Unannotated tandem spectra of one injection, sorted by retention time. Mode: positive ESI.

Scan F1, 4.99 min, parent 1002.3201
133.0852 2
309.2779 26
310.2793 4
439.2515 2
459.2815 3
990.9670 6
993.6707 4
996.6426 17
996.9753 5
1002.3197 100

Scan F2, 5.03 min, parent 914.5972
133.0822 4
309.2767 38
310.2796 11
600.4417 5
601.4444 9
602.4476 5
903.2373 3
908.9210 21
909.2764 3
914.6001 100

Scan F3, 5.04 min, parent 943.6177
309.2779 37
310.2832 6
507.2867 3
932.6133 3
937.5966 2
937.6161 3
937.9437 23
938.2857 4
940.6322 4
943.6181 100

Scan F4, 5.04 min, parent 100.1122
53.0431 5
55.0578 100
83.0871 69
100.1138 76

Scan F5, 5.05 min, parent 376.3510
57.0740 3
88.1118 11
249.2577 2
256.9640 15
267.2696 11
341.2069 6
341.3049 33
341.3314 6
359.3229 23
376.3550 100

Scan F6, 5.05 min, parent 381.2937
88.1139 7
102.1257 4
127.0882 6
172.9386 4
211.1226 3
260.9590 10
294.1875 7
339.2076 4
363.3589 4
381.2978 100

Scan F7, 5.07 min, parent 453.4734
88.1131 100
102.1293 53
240.1479 11
333.1314 11
393.1679 25
393.2821 10
418.2373 16
418.3250 22
436.3735 26
453.4769 95

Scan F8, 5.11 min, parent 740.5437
88.1123 10
184.0728 1
350.3431 3
740.5381 100

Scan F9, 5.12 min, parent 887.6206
88.1127 7
277.2182 5
491.2885 6
603.4080 100
870.6645 56
887.6223 69

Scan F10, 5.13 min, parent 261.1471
98.9766 97
99.9771 43
140.0016 57
141.0020 100
141.0394 30
159.0314 57
159.9956 17
160.0434 43
201.1187 90
219.1354 13

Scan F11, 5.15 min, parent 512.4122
85.0296 2
89.0617 4
133.0863 7
177.1109 4
239.1365 1
283.1768 2
327.2016 34
425.3353 2
495.3821 11
512.4128 100

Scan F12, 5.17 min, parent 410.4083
59.0629 28
149.0220 61
150.0262 71
151.0302 51
167.0322 18
281.1678 16
352.3517 16
393.2869 100
393.3824 25
410.4051 29

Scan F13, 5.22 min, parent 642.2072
237.0801 20
341.0203 14
355.0681 84
371.1018 49
387.1918 16
429.0844 13
445.1110 15
593.1665 12
625.4186 38
642.2025 100

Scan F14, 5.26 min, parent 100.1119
55.0576 100
83.0873 82
100.1138 88

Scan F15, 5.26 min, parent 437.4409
88.1131 43
149.0221 72
150.0269 30
167.0363 8
168.0360 9
350.3347 9
377.1945 8
391.2765 16
392.2863 100
437.4438 44

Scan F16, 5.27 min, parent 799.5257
149.0226 5
217.1576 3
219.1743 4
391.2823 12
392.2840 12
503.2847 2
515.3508 10
680.4267 2
782.6129 8
799.5228 100

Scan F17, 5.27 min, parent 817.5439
217.1580 22
219.1739 97
260.1642 9
346.1754 29
564.3405 100
632.3287 33
688.3922 39
744.4520 23
782.5048 44
817.5409 97

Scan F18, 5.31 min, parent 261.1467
98.9761 100
99.9788 35
140.0004 20
141.0528 13
159.0356 13
178.0498 15
201.0667 16
203.0499 12
203.1253 30
244.1216 17

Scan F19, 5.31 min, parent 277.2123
57.0700 5
98.9759 18
157.0161 17
179.1060 18
217.0402 4
221.1281 5
235.1684 100
277.2146 47

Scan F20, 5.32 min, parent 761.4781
179.1053 11
184.0738 34
219.1741 100
575.5098 28
620.4949 12
632.3344 50
688.4053 52
723.5247 9
744.4524 44
744.4727 18

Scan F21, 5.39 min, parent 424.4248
59.0629 100
89.0618 11
133.0873 16
239.1473 86
323.2285 9
407.3096 8
407.3301 17
407.3465 14
407.3802 11
424.4225 99

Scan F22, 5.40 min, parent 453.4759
88.1127 100
102.1288 28
187.0350 12
313.1942 7
352.3608 10
393.1624 13
393.2662 10
417.3698 7
435.3781 24
453.4709 44

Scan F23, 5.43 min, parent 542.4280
114.0668 26
225.0067 12
235.0257 7
253.0365 6
495.2834 8
507.3322 48
524.3552 7
525.3404 10
525.3771 9
542.4282 100

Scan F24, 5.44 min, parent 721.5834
184.0725 29
622.3496 3
721.5773 100

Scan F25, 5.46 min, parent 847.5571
219.1759 9
552.3393 17
606.2689 3
612.3627 3
630.3143 4
718.4050 4
770.4988 24
789.5336 3
830.5228 29
847.5547 100

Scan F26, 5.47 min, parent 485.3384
59.0626 8
215.0127 1
424.9690 5
467.3539 2
483.7819 2
485.3357 100

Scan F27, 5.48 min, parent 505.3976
59.0634 55
505.3988 100

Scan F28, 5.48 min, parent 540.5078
59.0631 28
88.1133 4
88.1196 2
264.2699 3
267.2023 2
327.2108 1
482.4666 3
523.4155 10
540.5004 100

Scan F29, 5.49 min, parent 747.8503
265.2552 4
309.2795 90
310.2842 12
371.2328 4
689.5338 4
742.1569 4
742.1778 20
742.5142 10
747.8429 100

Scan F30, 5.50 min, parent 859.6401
413.2655 100
469.3280 33

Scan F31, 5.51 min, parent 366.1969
88.1137 37
201.0492 17
223.0967 5
279.0926 100
282.1837 6
349.2894 7
349.3392 8
366.1994 21

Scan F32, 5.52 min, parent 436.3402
149.0230 49
167.0331 10
261.1466 3
279.1592 9
391.2816 71
419.3154 3
436.3386 100

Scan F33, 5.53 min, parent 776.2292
281.0499 14
341.0169 13
355.0681 31
371.1001 38
429.0865 20
445.1164 20
503.1056 12
593.4501 6
741.1913 15
776.2274 100

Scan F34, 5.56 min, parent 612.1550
207.0306 26
223.0641 28
281.0491 79
355.0668 85
383.1348 16
496.2591 24
505.0785 27
552.3281 40
595.1280 33
612.1629 100

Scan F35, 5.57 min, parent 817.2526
179.1068 33
184.0744 17
219.1735 67
470.2245 22
576.2725 15
688.4020 11
730.5372 89
800.4899 16
800.5160 43
817.2571 100

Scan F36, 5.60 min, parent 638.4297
88.1133 23
453.1172 3
509.1839 10
565.2463 7
621.3067 53
638.4294 100

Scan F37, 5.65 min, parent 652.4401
102.1286 36
617.5126 3
635.3560 5
650.3563 2
652.4440 100

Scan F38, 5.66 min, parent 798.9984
149.0237 21
184.0760 5
261.1515 9
279.1570 7
391.2821 100
392.2809 8

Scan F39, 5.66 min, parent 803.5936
203.1435 4
219.1743 100
220.1776 89
221.1808 36
413.2655 6
730.4643 8
786.5283 46

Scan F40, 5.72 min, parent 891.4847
184.0730 9
610.3218 4
611.3218 8
804.5482 100
806.5016 62
829.4904 10
833.5751 9
891.4802 78

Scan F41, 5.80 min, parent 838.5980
184.0733 11
780.5506 100
838.6028 22

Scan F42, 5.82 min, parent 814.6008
184.0724 15
631.4664 7
755.4643 7
756.5500 100
814.6006 19

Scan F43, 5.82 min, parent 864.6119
184.0730 15
806.5656 100

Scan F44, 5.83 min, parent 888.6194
184.0724 9
627.5291 5
628.5348 27
830.5649 100
888.6093 35

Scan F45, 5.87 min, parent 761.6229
184.0728 29
703.5726 100

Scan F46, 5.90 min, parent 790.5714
146.9815 4
184.0730 21
369.3506 22
404.3882 10
585.4840 8
607.4675 90
703.5641 4
731.4581 100
782.5670 4

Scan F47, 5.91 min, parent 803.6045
184.0732 26
219.1745 6
413.2658 100
619.4709 7
620.4700 37
744.4615 50
745.5529 64
778.5343 6
782.5681 15
783.5710 14

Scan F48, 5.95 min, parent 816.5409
184.0732 4
627.5317 5
633.4811 7
645.4826 4
745.4749 4
757.4776 8
758.5610 14
769.4713 4
804.5481 23
816.5453 100

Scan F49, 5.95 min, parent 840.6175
184.0726 19
782.5654 100

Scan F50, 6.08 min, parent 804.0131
184.0724 51
185.0732 7
413.2692 11
621.4799 8
745.4682 6
745.5453 6
778.5355 10
782.5648 74
783.5669 100
784.5750 47

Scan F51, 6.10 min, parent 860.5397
184.0747 53
634.4350 18
645.4769 34
715.5116 21
759.5582 40
769.4728 35
771.4802 19
828.5528 25
830.5652 19
860.5362 100

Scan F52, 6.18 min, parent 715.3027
184.0736 100
574.4839 93
574.5127 13
600.5062 7

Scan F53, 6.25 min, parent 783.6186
125.0002 10
184.0727 100
185.0751 42
781.0709 14

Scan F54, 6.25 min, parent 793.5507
184.0730 100
185.0746 13
621.4821 20
645.4772 10
745.4811 15
758.5621 19
780.5382 12
781.5463 13
782.5643 100
783.5759 22

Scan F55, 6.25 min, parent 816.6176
184.0733 13
758.5661 100
816.6140 23

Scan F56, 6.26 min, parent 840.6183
184.0726 12
782.5651 100
840.6143 27

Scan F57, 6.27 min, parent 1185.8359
758.5618 24
759.5621 17
780.5443 36
781.5516 18
782.5574 33
804.5508 32
805.5566 21
808.5790 18
830.5605 21
1185.8397 100

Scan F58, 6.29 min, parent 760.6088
125.0002 6
184.0726 100
185.0758 56
186.0775 30
758.1432 10

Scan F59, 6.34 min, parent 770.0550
184.0722 29
502.3245 5
580.5339 17
597.4784 11
598.4863 8
721.4747 15
722.4815 10
758.5639 100
759.5669 89
770.0532 43

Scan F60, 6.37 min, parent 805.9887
184.0734 98
622.4861 25
623.4987 23
746.4784 23
747.4946 22
780.5490 40
781.5479 33
784.5799 79
785.5840 100
786.5865 50

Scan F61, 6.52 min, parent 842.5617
184.0733 11
783.4919 5
784.5822 100
842.5658 37

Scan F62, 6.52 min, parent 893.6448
184.0734 13
806.5684 22
810.5893 7
834.5827 6
835.6002 100

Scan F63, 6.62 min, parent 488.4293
59.0635 5
165.0878 6
430.3790 100
471.3309 10
488.4286 33

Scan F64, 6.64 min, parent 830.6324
184.0730 13
647.4977 17
771.4901 20
772.5818 100

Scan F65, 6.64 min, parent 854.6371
184.0727 10
796.5798 100
854.6298 26

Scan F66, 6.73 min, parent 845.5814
184.0725 15
673.5106 14
762.5844 5
787.6002 6
797.5081 16
834.5947 100
835.6014 4
836.6010 5
845.5935 37

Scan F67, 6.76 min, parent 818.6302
184.0728 23
760.5817 100

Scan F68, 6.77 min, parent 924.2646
341.0148 9
355.0685 26
371.0991 22
429.0880 17
445.1168 14
835.6080 6
836.5949 11
837.6077 9
889.2130 10
924.2662 100

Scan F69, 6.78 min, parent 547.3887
193.0141 17
305.1383 100
323.1495 6
435.2719 4

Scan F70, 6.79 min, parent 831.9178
184.0731 51
185.0756 5
810.5931 73
811.5983 100
812.6022 37

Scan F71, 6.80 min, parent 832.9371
146.9828 4
184.0727 9
627.5330 9
649.5129 100
650.5161 4
773.5058 83
810.5971 9
811.5980 18
812.6016 16
813.6085 8

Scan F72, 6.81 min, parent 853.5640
506.3609 8
550.3153 5
752.5606 6
795.5932 9
813.4620 12
833.5573 5
834.6228 7
836.5633 10
836.6014 20
853.5715 100

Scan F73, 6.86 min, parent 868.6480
184.0731 11
810.5956 100
868.6477 22

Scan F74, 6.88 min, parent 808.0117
184.0729 47
185.0762 6
786.5947 67
787.5992 100
788.6003 53

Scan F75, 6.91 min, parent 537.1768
147.0653 18
281.0499 90
282.0516 100
326.9644 10
327.9646 17
342.0190 15
415.0367 8
416.0347 35
504.1058 70
520.1372 49

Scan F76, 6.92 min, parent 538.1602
147.0662 7
281.0506 27
282.0507 13
283.0477 36
328.9646 6
343.0156 6
417.0331 16
505.1065 27
521.1347 21
538.1604 100

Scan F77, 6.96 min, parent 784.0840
184.0726 100
185.0760 12
627.5344 6
724.4811 5
758.5750 4
764.6017 4
780.5362 6
780.5901 6
781.5450 8

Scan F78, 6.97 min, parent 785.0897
125.0034 7
184.0735 100
185.0751 11
604.5280 10
723.4974 8
760.5809 16
761.5860 16
763.5092 10
782.5571 14
783.5869 11

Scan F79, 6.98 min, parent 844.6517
184.0732 10
786.5974 100
844.6497 21

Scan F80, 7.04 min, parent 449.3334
59.0633 78
350.3446 5
449.3395 100

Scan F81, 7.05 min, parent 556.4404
89.0626 4
133.0856 6
177.1124 5
265.2569 5
283.2614 4
371.2271 25
538.5309 10
539.4102 5
539.5006 10
556.4374 100

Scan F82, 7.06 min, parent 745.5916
184.0730 12
185.0748 2
603.5338 3
604.5353 33
745.5830 100

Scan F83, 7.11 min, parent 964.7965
413.2656 18
574.5157 100
964.7923 57

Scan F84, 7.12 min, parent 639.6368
88.1134 45
264.2676 6
534.5207 19
552.5300 7
639.6382 100

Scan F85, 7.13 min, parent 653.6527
102.1284 44
264.2679 20
265.2730 15
518.5220 6
534.5200 41
535.5236 25
536.5277 60
552.5284 18
554.5355 26
653.6485 100

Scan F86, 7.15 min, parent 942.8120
264.2662 10
534.5222 100
552.5320 56
811.6000 7
942.8189 9

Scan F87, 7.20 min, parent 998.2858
281.0503 6
341.0168 6
355.0692 20
371.1007 22
429.0868 16
445.1181 14
503.1053 8
519.1365 3
963.2448 14
998.2831 100

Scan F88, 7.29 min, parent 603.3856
88.1137 100
89.1162 13
89.1245 6
223.0538 6
279.1040 27
335.1751 7

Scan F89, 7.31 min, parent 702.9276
295.1945 2
309.2096 41
400.7773 7
492.3429 49
506.3484 4
506.3666 5
643.2684 3
702.9244 100

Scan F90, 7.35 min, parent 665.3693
215.1421 9
271.2044 8
279.1133 7
335.1753 8
511.1974 8
567.2595 48
605.3099 50
623.3217 100
630.5313 6
665.3698 50

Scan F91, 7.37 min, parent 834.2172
184.0729 55
355.0701 23
371.1003 27
429.0886 9
445.1178 12
650.5822 9
651.5839 7
774.5712 10
775.5749 20
834.2144 100

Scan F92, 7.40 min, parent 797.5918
184.0729 96
185.0753 13
627.5291 9
656.5674 15
725.5010 12
751.5164 13
762.6039 7
784.5790 100
788.6165 17
789.6208 15

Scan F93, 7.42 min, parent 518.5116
89.0615 7
133.0872 4
151.0965 43
319.2844 3
333.2966 5
459.2591 2
501.4845 2
518.5117 100

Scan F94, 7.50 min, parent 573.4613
59.0623 22
285.2389 2
299.2545 3
314.2765 5
384.3194 1
538.4890 17
573.4649 100

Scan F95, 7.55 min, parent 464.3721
74.0983 62
88.1148 8
102.1236 3
171.1357 8
223.0670 3
319.1952 8
404.3293 3
413.7893 4
464.3693 100

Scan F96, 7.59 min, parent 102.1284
58.0686 4
60.0477 45
60.0841 39
74.0978 2
102.1293 100

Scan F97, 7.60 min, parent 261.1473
98.9759 100
99.9781 46
139.9993 88
141.0077 35
158.9911 37
159.0441 18
160.0347 21
200.0614 23
201.0972 26
219.1227 24

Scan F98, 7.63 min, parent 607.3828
280.1205 3
327.0721 4
383.1412 7
439.2027 19
495.2640 48
551.3251 39
590.5638 3
607.3895 100

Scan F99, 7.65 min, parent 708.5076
88.1131 2
495.2620 14
551.3259 16
607.3852 24
663.4505 48
667.2369 2
708.5053 100

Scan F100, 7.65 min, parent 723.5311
495.2630 10
551.3249 16
607.3871 22
641.5066 28
663.4485 100

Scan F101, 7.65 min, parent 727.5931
59.0635 13
337.1021 1
642.5091 20
665.4811 3
665.5103 2
669.4375 3
685.4173 1
686.4349 11
710.5151 1
727.5919 100

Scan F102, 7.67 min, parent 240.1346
85.0407 35
115.0190 3
127.0867 69
153.1023 4
156.0748 3
163.0753 3
180.9753 7
195.1223 4
198.0856 5
240.1352 100

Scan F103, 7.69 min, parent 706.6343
88.0743 5
88.1135 42
413.2524 4
565.5551 100
629.5378 13

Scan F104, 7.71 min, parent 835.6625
652.5970 11
776.5886 21
835.6591 100

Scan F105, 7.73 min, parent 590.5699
89.0611 2
133.0857 3
177.1115 2
195.1215 21
200.2373 3
310.3078 1
377.3228 2
391.3439 2
573.4011 1
590.5688 100

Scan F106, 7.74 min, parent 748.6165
184.0726 16
607.5629 23
746.2208 1
748.6132 100

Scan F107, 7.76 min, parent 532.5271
115.0215 4
143.0163 28
151.0956 24
329.2137 41
515.3550 6
515.4096 100
532.5256 54

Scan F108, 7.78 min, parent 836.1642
652.5977 85
653.6017 10
776.5902 100
777.5920 24
836.1640 22

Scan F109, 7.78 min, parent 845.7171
184.0719 21
758.5562 6
786.5364 5
787.5934 17
787.6631 100
845.7081 27

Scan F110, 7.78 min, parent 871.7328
184.0725 15
813.6804 100
871.7308 22

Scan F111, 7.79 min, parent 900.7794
184.0719 12
813.6802 100
900.7750 13

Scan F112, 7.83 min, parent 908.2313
266.9983 2
281.0492 6
297.0817 2
341.0181 6
355.0690 17
371.0999 21
429.0861 10
445.1176 14
519.1369 2
908.2353 100

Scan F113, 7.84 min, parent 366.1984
84.0775 5
88.1136 56
201.0492 17
223.1066 7
279.0925 100
306.1554 5
314.9201 6

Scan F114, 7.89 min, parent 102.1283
58.0682 4
60.0476 38
60.0843 43
74.0978 3
102.1287 100

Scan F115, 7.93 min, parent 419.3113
59.0653 8
71.0877 9
85.1037 8
127.1469 19
149.0226 60
275.1570 15
293.1775 19
336.1652 12
383.2645 12
419.3163 100

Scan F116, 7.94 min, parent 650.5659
88.1140 13
337.2726 25
339.2879 29
351.2844 18
353.3051 37
551.5468 30
563.3950 34
615.5331 100
633.5493 15
650.5662 85

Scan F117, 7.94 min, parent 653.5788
59.0633 22
88.1149 1
635.6068 3
653.5745 100

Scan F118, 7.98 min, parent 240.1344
85.0415 33
88.1180 4
111.0605 4
127.0871 56
149.0211 6
153.1012 7
180.9762 4
198.0855 5
198.1168 10
240.1327 100

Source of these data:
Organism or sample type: Rattus norvegicus
Time: 126 week of age
Material: plasma
Treatment: untrained control
Strain: low capacity runner (LCR)
Method: RP LC-QTOF
Sex: Male
Project: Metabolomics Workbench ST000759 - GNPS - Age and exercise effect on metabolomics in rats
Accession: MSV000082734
